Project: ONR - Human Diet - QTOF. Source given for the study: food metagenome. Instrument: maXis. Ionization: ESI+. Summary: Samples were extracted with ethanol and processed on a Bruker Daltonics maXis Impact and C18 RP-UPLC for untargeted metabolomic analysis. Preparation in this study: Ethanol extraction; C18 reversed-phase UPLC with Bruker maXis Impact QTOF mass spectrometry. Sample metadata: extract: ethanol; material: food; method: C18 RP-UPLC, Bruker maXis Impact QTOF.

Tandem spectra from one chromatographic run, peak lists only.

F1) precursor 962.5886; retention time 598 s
	962.5918	100
	681.3469	13
	184.0743	6
	736.5321	6
	737.5425	4
	683.3589	3
	539.3171	3
	682.3516	3

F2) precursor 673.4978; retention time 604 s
	673.4982	100
	184.0742	71
	671.4908	38
	575.5037	10
	577.5202	6
	576.5109	6
	573.4921	5

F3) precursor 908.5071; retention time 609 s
	305.9810	100
	738.5527	53
	908.5067	48
	283.0183	43
	306.9819	20
	739.5535	19
	740.5548	8
	649.5165	7
	601.5025	6
	286.9883	6

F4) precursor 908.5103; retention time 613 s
	305.9812	100
	908.5089	38
	283.0193	35
	306.9855	16
	649.5136	7
	289.9854	6
	184.0717	5
	627.5384	4
	303.9883	4
	284.0129	4

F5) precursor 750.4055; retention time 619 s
	709.3802	100
	711.3809	56
	710.3827	51
	184.0742	36
	712.3807	19
	606.5534	6
	713.3864	5
	313.2738	4
	605.5499	3
	575.5018	3

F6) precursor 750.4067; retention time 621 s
	709.3801	100
	711.3810	60
	710.3840	47
	184.0733	39
	712.3835	21
	185.0785	5
	313.2733	4
	606.5524	3
	713.3950	3
	575.5017	3

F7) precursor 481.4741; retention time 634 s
	226.2178	100
	282.2800	86
	283.2815	25
	227.2197	20
	225.2341	15
	281.2968	15
	310.3131	13
	198.1871	13
	243.2409	12
	228.2301	10

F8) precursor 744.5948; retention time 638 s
	184.0732	100
	564.5349	65
	565.5392	28
	582.5453	17
	282.2802	15
	300.2905	11
	583.5502	10
	185.0765	7
	546.5261	6
	264.2684	6

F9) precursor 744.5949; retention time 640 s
	184.0731	100
	564.5359	26
	600.5067	13
	565.5378	12
	582.5454	8
	744.5903	5
	185.0763	5
	282.2812	5
	601.5095	4
	300.2874	4

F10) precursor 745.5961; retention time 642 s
	184.0735	100
	564.5346	24
	601.5078	13
	582.5424	8
	565.5378	7
	185.0767	7
	282.2820	5
	600.5028	4
	709.3812	4
	308.2893	3

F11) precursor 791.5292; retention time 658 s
	791.5294	100
	184.0729	37
	535.2858	14
	511.2903	8
	789.5497	8
	185.0754	6
	186.0789	4
	615.4987	4
	536.2872	3
	512.3021	3

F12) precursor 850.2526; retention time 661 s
	355.0699	100
	371.1010	35
	356.0703	30
	429.0898	23
	359.0284	23
	299.0629	22
	281.0510	21
	223.0633	20
	357.0689	16
	341.0193	13

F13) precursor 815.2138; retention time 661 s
	355.0694	100
	299.0615	50
	356.0698	40
	221.0837	36
	239.0959	31
	357.0692	23
	285.0092	20
	281.0525	19
	225.0426	18
	359.0322	18

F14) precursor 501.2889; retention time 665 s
	499.3601	100
	95.0868	9
	499.2286	8
	188.9692	7
	337.1489	6
	197.0768	6
	291.1624	6
	137.0082	6
	237.1182	5
	119.0880	5

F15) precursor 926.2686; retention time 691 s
	355.0699	100
	356.0676	31
	429.0887	30
	299.0626	30
	371.1015	27
	359.0280	23
	357.0695	19
	445.1219	18
	372.1032	16
	285.0086	15

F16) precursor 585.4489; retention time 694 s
	585.4500	100
	529.3861	4
	123.0424	4
	558.0118	3
	530.3904	3
	181.0821	3
	439.2232	2

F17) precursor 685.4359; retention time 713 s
	685.4360	100

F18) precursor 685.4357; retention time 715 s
	685.4355	100

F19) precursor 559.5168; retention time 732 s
	559.5182	100
	557.4288	6

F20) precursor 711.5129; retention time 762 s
	643.5291	100
	644.5289	38
	645.5345	12
	279.1211	3

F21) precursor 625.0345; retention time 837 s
	622.0289	100
	623.0319	17
	540.0061	11
	477.9896	4
	558.0161	3
	393.9714	3
	475.9942	2
	455.9874	2
	541.0074	1
	413.9768	1

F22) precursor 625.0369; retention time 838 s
	622.0289	100
	623.0317	18
	540.0057	11
	477.9900	4
	558.0178	3
	393.9715	2
	475.9946	2
	455.9873	2
	413.9769	2
	541.0082	2
